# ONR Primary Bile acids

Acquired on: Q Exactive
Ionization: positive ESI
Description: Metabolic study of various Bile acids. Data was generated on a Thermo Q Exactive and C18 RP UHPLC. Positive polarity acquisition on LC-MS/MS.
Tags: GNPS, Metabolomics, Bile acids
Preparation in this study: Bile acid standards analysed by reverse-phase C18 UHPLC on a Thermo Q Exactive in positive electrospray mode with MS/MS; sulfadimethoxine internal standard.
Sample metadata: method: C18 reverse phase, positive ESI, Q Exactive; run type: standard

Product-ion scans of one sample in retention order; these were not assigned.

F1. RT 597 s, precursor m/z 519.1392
73.0471:17
91.0574:34
149.0450:22
167.0555:53
239.0951:10
281.0513:12
283.0300:9
299.0619:100
300.0621:11
344.9765:18

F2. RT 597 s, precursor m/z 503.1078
73.0471:21
91.0575:42
149.0450:33
167.0556:76
239.0953:12
281.0506:13
299.0620:100
300.0629:14
344.9762:22
415.0370:11

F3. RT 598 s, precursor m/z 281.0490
52.0388:35
68.0160:39
73.0726:40
83.9803:45
89.9497:38
151.9061:44
266.9991:100

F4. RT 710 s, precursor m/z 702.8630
90.9766:52
158.9641:65
226.9515:100
294.9381:5
362.9251:14

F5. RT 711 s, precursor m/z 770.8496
90.9766:47
158.9643:54
197.9909:4
226.9516:100
292.8469:5
362.9271:17
512.8387:5
564.8370:6
708.5874:5

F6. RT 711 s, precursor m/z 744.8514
64.9777:48
90.9768:7
200.9523:100
282.1091:6
336.9283:22
385.7266:7
410.3059:7
522.9236:6
555.4113:7
620.3500:6

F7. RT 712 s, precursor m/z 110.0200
69.0450:6
74.9978:4
77.9989:14
87.0041:100
88.0042:7
96.0093:7

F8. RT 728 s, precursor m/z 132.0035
72.9374:100
88.0043:51
89.0020:27
90.9033:17
90.9477:38
97.0094:27
98.0073:11
99.0032:34
113.9637:55
122.0192:64
